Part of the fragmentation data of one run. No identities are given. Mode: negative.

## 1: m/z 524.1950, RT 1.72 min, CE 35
mz,intensity
75.038,58
109.948,55
112.985,100
123.837,61
219.770,54
330.319,54
393.978,94
439.266,55
468.069,55
478.209,78

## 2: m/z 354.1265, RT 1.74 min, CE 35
mz,intensity
61.988,38
68.899,33
68.995,47
86.035,35
112.985,100
182.173,31
318.973,37

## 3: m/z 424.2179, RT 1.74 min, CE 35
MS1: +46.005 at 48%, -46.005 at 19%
mz,intensity
66.899,36
68.915,34
69.963,38
107.935,40
212.139,49
285.046,41
343.959,42
378.213,77
396.223,100
424.218,69

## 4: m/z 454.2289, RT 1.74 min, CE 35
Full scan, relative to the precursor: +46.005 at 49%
mz,intensity
112.985,24
170.092,11
182.022,11
183.076,13
224.102,11
279.122,11
334.296,11
408.224,100
408.260,28
454.230,14

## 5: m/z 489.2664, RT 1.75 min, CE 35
mz,intensity
100.933,33
112.985,100
158.974,33
248.741,33
383.191,60
383.227,69
424.282,34
424.678,30
443.229,43
453.247,46

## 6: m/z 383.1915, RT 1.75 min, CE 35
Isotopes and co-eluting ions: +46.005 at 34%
mz,intensity
141.096,18
175.151,19
245.996,16
337.186,100
355.234,20

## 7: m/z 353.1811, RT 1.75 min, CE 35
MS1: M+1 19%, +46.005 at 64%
mz,intensity
61.988,68
115.926,38
140.929,41
153.066,60
169.097,53
307.139,45
307.175,100
309.190,40
325.185,51
353.178,51

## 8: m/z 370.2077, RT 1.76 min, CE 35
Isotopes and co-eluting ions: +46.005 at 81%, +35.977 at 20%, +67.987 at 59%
mz,intensity
68.995,34
112.985,100
168.114,34
172.109,52
182.093,45
200.103,52
285.192,38
324.169,64
342.212,40
370.210,42

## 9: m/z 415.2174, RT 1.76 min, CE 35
mz,intensity
100.933,22
115.920,13
158.975,14
200.140,15
285.192,8
326.182,22
370.174,13
370.208,100
370.246,63
384.198,7

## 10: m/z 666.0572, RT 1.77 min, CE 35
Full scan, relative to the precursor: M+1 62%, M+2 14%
mz,intensity
184.039,2
297.152,1
311.167,1
358.999,1
486.029,1
515.043,1
620.065,4
636.060,2
652.054,1
666.057,100

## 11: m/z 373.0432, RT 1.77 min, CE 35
mz,intensity
127.050,11
151.087,12
168.113,9
297.155,43
297.191,12
299.207,8
309.155,11
327.166,45
327.202,100
327.238,16

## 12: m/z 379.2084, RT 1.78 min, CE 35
mz,intensity
146.960,7
174.955,18
183.011,8
311.167,100
311.221,4

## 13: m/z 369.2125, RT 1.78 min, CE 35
mz,intensity
127.087,47
157.098,55
164.926,42
168.113,56
168.989,52
169.097,45
323.171,90
323.207,100
327.202,58
341.254,40

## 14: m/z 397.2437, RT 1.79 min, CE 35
mz,intensity
96.960,32
112.985,16
125.119,20
143.118,19
242.186,30
351.081,20
351.203,51
353.254,33
369.213,24
397.245,100

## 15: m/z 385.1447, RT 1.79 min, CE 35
mz,intensity
100.040,6
112.985,100
141.103,5
180.972,12
220.081,3
248.959,11
295.176,6
339.165,6
339.202,12
339.239,16

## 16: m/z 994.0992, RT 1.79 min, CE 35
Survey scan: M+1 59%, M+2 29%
mz,intensity
194.099,1
219.175,1
221.908,1
358.198,1
614.914,1
656.727,2
844.066,2
900.101,2
947.104,2
994.099,100

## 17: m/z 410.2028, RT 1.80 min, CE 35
mz,intensity
75.995,35
81.908,37
150.152,42
198.765,39
364.197,100
410.203,89

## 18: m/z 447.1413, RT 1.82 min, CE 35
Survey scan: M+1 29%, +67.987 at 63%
mz,intensity
146.960,3
174.955,14
225.006,11
242.942,5
311.167,100
341.181,7
379.154,11

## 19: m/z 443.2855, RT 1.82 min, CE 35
mz,intensity
100.933,7
115.920,9
143.118,7
158.975,9
200.139,15
242.186,13
341.255,10
398.205,8
398.241,36
398.276,100

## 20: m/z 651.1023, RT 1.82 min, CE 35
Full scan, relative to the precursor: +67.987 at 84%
mz,intensity
112.985,10
174.955,23
242.942,10
277.183,6
310.931,5
311.167,100
325.182,10
378.917,5
379.154,32
605.345,7

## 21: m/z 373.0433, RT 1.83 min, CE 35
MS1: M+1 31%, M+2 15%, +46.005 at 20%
mz,intensity
91.022,14
225.006,43
297.155,22
297.191,11
327.166,25
327.202,65
327.238,34
357.012,100
358.991,12
373.044,22

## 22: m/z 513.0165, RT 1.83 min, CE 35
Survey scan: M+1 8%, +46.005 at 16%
mz,intensity
112.985,100
118.992,46
158.975,9
162.982,17
218.985,7
325.183,10
437.252,16
467.264,26
467.298,9
468.967,8

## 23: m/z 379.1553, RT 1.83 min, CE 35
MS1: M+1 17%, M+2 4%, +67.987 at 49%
mz,intensity
183.011,5
311.167,6
312.150,5
312.170,100

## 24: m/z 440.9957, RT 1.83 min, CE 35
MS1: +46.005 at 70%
mz,intensity
68.995,25
96.959,14
112.985,100
141.102,14
169.097,13
257.724,12
311.167,44
395.204,10
395.241,26
395.265,46

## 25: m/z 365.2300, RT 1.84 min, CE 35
mz,intensity
183.011,8
297.151,100
297.242,9
301.023,6

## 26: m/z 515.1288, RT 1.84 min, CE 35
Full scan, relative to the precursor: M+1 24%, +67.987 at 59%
mz,intensity
100.933,3
112.985,5
146.960,4
158.975,4
174.955,25
242.942,10
310.929,7
311.167,100
379.154,21
469.277,4

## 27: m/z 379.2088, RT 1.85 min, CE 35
mz,intensity
146.960,4
174.955,12
183.011,8
311.167,100

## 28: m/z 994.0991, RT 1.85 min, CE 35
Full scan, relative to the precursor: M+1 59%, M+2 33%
mz,intensity
311.167,1
442.371,1
872.106,2
884.905,1
900.100,2
919.105,1
947.100,3
948.847,1
963.468,1
994.099,100

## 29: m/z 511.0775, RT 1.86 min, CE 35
mz,intensity
102.956,17
112.985,17
225.006,100
325.182,17
333.072,34
357.012,17
373.044,23
465.168,26
465.248,18
465.283,14

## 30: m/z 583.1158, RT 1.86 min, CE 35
mz,intensity
112.985,8
174.955,35
242.942,13
310.929,12
311.167,100
325.183,6
378.915,5
379.154,24
405.111,5
565.017,5

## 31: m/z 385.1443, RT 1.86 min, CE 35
mz,intensity
112.985,100
141.103,4
180.972,12
248.959,13
339.202,3
339.239,17

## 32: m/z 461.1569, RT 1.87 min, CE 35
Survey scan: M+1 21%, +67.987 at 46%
mz,intensity
325.183,100
393.170,11
397.244,4

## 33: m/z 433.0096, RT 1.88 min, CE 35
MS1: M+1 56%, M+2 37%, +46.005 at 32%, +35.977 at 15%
mz,intensity
77.958,12
284.973,40
297.152,100
297.242,37
311.168,13
327.166,14
365.137,15
365.230,26
416.980,19
433.009,21

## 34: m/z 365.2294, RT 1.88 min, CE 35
mz,intensity
187.149,10
214.928,15
227.003,14
282.992,11
297.151,100
297.242,88
301.022,21
309.797,9
319.226,20
365.228,33

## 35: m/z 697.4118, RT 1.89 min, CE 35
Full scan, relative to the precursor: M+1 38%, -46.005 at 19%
mz,intensity
123.045,5
158.974,7
168.165,5
276.782,5
311.166,6
325.182,18
398.275,8
461.280,5
551.354,15
607.380,100

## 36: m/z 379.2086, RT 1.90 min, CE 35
mz,intensity
146.960,8
174.955,21
183.011,7
242.943,3
311.167,100
311.188,3
311.222,4

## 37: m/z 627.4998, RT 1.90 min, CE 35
mz,intensity
95.043,13
100.933,14
112.985,23
153.144,14
158.975,24
291.197,20
295.226,100
311.167,23
313.237,18
325.183,59

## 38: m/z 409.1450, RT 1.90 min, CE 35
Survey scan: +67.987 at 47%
mz,intensity
78.977,13
87.020,12
96.960,12
107.093,12
216.074,11
325.183,100

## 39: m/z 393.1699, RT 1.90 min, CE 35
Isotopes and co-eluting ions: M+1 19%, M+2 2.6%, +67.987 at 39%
mz,intensity
183.011,7
325.183,100

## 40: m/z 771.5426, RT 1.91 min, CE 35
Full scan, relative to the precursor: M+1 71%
mz,intensity
131.127,5
305.214,9
325.182,100
326.184,8
350.115,8
412.783,7
421.261,8
495.043,8

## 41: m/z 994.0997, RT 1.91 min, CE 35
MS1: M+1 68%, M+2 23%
mz,intensity
428.306,1
497.149,1
650.049,1
872.101,1
900.097,1
919.102,2
931.094,1
947.099,4
994.099,100

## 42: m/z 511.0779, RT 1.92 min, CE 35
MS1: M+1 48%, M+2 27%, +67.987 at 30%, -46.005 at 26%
mz,intensity
223.027,24
225.007,100
239.058,7
243.017,11
299.025,11
325.183,6
333.072,13
357.013,27
373.044,23
465.169,13

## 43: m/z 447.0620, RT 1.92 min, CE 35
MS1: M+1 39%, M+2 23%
mz,intensity
146.961,4
174.955,17
208.975,15
223.027,7
225.007,100
242.942,6
243.017,11
311.167,14

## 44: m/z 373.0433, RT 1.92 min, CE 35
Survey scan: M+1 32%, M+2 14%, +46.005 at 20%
mz,intensity
149.009,8
208.975,17
223.027,9
225.006,52
225.024,10
282.994,8
305.214,55
357.012,100
358.991,22
373.043,20

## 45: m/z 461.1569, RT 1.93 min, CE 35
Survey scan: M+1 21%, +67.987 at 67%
mz,intensity
325.183,100
393.170,12

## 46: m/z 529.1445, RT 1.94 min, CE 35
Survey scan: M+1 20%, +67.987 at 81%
mz,intensity
100.933,8
158.975,5
325.183,100
393.170,19

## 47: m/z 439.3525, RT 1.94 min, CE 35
mz,intensity
66.002,40
125.121,43
274.799,41
298.246,47
319.967,46
338.224,47
359.009,53
395.294,100

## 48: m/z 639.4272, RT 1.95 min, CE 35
mz,intensity
126.002,10
183.011,11
249.112,77
299.258,15
305.214,25
325.183,100
339.198,38
340.202,20
577.435,11
613.100,11

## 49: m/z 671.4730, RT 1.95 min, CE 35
mz,intensity
158.975,8
295.226,6
297.243,6
325.182,8
339.198,100
473.807,4
547.058,4
580.381,4
581.384,67
584.275,4

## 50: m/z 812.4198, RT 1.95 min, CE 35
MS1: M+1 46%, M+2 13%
mz,intensity
100.933,68
115.920,37
158.974,100
164.906,16
177.142,16
368.693,20
389.296,19
399.199,20
568.127,18
591.456,18

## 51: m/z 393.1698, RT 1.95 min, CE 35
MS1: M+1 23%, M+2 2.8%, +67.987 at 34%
mz,intensity
183.011,5
325.183,100

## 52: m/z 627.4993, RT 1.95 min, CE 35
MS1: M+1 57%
mz,intensity
100.933,20
112.985,10
158.975,11
242.209,10
295.226,100
305.214,11
325.182,16
339.199,24
358.991,11
492.136,10

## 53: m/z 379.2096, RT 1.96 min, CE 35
mz,intensity
83.912,9
113.938,8
146.960,20
174.955,100
242.943,11
311.167,44

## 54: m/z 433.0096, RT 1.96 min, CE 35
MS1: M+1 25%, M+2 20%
mz,intensity
83.937,17
112.985,29
145.159,16
170.060,18
284.973,100
297.242,66
365.229,85
400.071,16
416.979,19
433.011,21

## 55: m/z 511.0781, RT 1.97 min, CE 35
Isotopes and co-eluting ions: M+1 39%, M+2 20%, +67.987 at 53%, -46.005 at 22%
mz,intensity
208.975,7
223.027,24
225.006,100
239.058,8
243.017,9
326.186,12
333.072,19
357.013,28
373.044,20
465.169,20

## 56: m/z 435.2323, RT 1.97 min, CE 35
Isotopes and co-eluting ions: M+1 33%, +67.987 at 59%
mz,intensity
112.985,33
149.009,22
165.040,22
167.019,15
223.027,29
297.046,27
299.258,100
321.239,9
367.245,67
371.064,34

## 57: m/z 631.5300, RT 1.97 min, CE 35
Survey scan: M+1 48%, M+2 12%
mz,intensity
299.258,100

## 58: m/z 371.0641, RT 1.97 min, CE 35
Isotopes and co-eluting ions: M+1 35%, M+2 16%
mz,intensity
79.957,15
91.022,9
208.976,14
223.027,14
225.006,49
225.024,8
282.993,10
305.214,100
357.012,78
358.991,14

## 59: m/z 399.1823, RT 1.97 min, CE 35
mz,intensity
95.105,13
107.061,13
116.928,51
133.914,14
217.812,14
220.029,14
262.984,13
339.199,16
381.173,28
399.182,100

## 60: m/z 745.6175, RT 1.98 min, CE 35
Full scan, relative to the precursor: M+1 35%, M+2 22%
mz,intensity
299.257,100
339.199,5

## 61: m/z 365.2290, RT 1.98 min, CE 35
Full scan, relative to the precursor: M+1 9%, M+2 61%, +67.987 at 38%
mz,intensity
100.932,4
183.157,5
239.232,5
255.185,5
257.091,5
279.233,6
297.242,100
319.226,12
365.229,34

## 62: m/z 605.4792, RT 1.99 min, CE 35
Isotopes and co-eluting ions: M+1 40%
mz,intensity
79.957,7
158.975,4
291.199,3
305.214,100

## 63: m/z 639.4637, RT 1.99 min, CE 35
mz,intensity
112.985,7
183.011,4
249.112,4
299.258,6
339.198,100
340.202,3
367.245,5

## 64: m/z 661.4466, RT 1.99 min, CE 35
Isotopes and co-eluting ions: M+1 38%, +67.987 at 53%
mz,intensity
284.973,5
299.258,4
339.175,4
339.198,100
581.384,13
661.448,15

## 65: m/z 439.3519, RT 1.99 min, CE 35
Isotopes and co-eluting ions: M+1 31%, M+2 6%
mz,intensity
107.141,35
117.071,35
149.946,32
163.833,36
248.249,37
322.134,35
338.224,53
365.772,35
367.189,50
395.294,100

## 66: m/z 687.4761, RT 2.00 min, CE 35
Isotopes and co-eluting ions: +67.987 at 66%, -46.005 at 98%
mz,intensity
297.242,51
299.257,100
325.183,22
339.198,42
365.229,45
367.244,45
412.774,20
607.382,63
619.490,42
641.423,24

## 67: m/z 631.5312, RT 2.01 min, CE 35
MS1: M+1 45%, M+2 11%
mz,intensity
105.036,4
174.955,12
221.882,4
227.249,4
299.258,100
300.261,65
301.264,30
339.197,8
366.910,4
383.210,15

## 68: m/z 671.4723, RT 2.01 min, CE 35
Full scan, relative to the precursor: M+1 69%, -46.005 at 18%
mz,intensity
183.011,4
297.242,3
305.214,3
339.198,100
581.382,5

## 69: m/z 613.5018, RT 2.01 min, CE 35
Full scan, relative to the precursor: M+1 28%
mz,intensity
207.938,7
223.027,10
291.198,29
295.226,100
299.258,73
313.237,42
319.854,7
410.295,8
449.126,8
481.117,7

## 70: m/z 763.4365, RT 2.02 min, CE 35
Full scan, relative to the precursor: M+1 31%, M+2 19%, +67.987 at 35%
mz,intensity
252.208,13
299.258,60
305.214,15
319.223,24
441.188,43
461.155,19
463.169,27
627.519,48
717.568,22
763.434,100

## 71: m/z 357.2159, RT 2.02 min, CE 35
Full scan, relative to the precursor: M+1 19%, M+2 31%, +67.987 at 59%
mz,intensity
125.088,11
299.257,46
311.222,15
357.216,100

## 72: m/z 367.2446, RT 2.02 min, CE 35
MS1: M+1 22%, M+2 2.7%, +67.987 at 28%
mz,intensity
299.258,100
319.224,3
321.240,3
367.245,29

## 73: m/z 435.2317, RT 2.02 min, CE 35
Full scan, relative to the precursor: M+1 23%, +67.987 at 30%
mz,intensity
112.985,37
299.025,4
299.258,100
319.224,4
321.240,6
367.245,81

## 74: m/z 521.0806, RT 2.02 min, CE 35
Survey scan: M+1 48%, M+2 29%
mz,intensity
112.985,5
125.070,3
158.878,4
165.040,6
182.806,3
225.006,12
282.994,30
299.025,100
301.005,8
320.062,4

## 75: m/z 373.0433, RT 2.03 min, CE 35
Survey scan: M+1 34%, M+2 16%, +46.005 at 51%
mz,intensity
79.957,7
91.021,8
208.975,12
225.006,36
266.961,6
305.214,100
313.221,6
357.012,70
358.993,9
373.043,20

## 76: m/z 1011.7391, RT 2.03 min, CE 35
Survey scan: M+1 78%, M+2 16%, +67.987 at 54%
mz,intensity
178.161,9
251.745,12
299.257,100
319.226,12
367.245,34
464.188,10
511.753,13
536.011,9
621.505,74
635.708,10

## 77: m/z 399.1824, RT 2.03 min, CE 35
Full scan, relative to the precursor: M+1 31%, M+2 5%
mz,intensity
99.925,6
100.933,14
115.920,7
116.928,42
282.054,5
337.182,5
363.163,4
381.172,20
395.151,9
399.182,100

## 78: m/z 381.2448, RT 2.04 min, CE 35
mz,intensity
96.959,58
212.816,6
239.074,10
240.866,7
253.089,19
295.227,10
297.242,8
298.099,7
335.219,8
381.248,100

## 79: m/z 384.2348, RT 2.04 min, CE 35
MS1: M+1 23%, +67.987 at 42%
mz,intensity
77.017,17
84.009,28
91.018,15
239.744,14
244.732,16
266.287,16
290.227,16
300.261,100
301.174,15
384.236,67

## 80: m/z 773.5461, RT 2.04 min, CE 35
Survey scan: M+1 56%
mz,intensity
299.257,3
473.280,100

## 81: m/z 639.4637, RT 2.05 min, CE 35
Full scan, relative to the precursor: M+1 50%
mz,intensity
112.985,5
183.011,4
299.258,7
339.198,100
367.244,4

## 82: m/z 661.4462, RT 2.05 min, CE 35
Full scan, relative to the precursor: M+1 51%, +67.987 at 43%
mz,intensity
235.985,3
299.258,6
309.252,3
339.198,100
484.463,4
517.318,3
581.384,8
615.396,7
661.448,15

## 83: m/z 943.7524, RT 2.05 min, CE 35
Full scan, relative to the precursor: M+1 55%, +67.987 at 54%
mz,intensity
299.257,100
302.023,4
311.197,4
319.224,7
321.239,9
552.856,4
621.505,82
716.462,4
745.978,4
943.743,4

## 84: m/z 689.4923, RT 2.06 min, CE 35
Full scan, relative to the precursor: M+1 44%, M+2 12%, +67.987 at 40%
mz,intensity
299.257,100
319.224,3
321.239,4
367.244,57
609.414,4
621.504,36

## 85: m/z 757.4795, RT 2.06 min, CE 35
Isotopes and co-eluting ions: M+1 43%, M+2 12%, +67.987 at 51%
mz,intensity
234.217,12
299.257,89
300.261,100
366.720,12
367.245,58
368.248,40
462.651,14
475.106,14
622.506,37
735.953,16

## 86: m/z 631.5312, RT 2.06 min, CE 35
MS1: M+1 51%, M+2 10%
mz,intensity
299.258,100

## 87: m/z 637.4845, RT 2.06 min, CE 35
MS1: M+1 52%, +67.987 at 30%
mz,intensity
79.957,5
81.874,4
291.985,4
299.258,100
305.214,99
339.198,18
637.481,19

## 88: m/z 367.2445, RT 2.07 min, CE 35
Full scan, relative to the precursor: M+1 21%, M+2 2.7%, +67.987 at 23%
mz,intensity
299.258,100
319.224,3
367.245,31

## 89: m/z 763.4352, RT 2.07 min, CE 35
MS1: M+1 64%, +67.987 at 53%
mz,intensity
223.028,15
299.258,78
319.224,21
347.993,10
441.189,62
461.154,24
463.170,30
627.517,37
717.567,24
763.436,100

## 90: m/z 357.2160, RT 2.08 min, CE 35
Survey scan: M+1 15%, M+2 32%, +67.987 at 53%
mz,intensity
61.885,5
299.258,71
311.259,6
313.242,5
357.216,100

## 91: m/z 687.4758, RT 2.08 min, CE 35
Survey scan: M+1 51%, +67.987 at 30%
mz,intensity
100.933,31
120.945,18
158.974,37
196.022,19
297.241,41
299.257,100
321.893,17
365.228,37
367.244,50
619.489,41

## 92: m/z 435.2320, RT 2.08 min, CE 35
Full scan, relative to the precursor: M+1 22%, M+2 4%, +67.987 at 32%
mz,intensity
112.985,30
282.994,3
299.025,8
299.258,100
319.224,5
321.239,4
367.245,68

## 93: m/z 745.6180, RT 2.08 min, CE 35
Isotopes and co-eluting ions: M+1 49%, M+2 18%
mz,intensity
299.257,100

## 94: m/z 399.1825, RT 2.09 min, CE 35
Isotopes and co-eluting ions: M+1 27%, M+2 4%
mz,intensity
84.938,6
99.925,9
100.933,14
115.920,7
116.928,40
282.055,4
337.182,5
381.172,26
395.151,6
399.182,100

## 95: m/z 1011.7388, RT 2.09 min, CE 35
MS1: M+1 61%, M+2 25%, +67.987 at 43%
mz,intensity
210.850,4
299.258,100
328.773,5
367.245,43
473.284,5
621.505,64
684.692,5
689.493,6
727.345,5
925.349,5

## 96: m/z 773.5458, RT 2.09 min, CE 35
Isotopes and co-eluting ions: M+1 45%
mz,intensity
473.280,100

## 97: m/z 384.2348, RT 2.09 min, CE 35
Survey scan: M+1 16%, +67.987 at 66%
mz,intensity
84.008,33
130.059,11
202.094,13
299.257,19
300.261,84
344.954,13
384.235,100

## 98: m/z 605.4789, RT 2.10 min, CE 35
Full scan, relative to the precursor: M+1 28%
mz,intensity
79.957,5
100.933,4
305.214,100

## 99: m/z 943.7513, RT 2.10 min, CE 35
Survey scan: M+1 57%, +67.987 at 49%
mz,intensity
299.257,100
319.223,8
321.239,6
621.504,83

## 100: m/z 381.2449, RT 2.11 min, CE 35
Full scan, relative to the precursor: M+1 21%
mz,intensity
80.916,8
96.960,4
224.841,4
245.117,20
253.089,7
297.242,3
328.106,3
343.264,5
365.738,3
381.245,100

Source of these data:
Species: Homo sapiens
Instrument: Obitrap ID-X Tribrid
Study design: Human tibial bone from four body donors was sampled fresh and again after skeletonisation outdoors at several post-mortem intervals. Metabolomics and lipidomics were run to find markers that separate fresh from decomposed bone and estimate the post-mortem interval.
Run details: material: tibial bone; method: HILIC, negative ESI, metabolomics; time: 790 days post-mortem; clinical group: deceased body donor; decomposition stage: Skeletonised
Study: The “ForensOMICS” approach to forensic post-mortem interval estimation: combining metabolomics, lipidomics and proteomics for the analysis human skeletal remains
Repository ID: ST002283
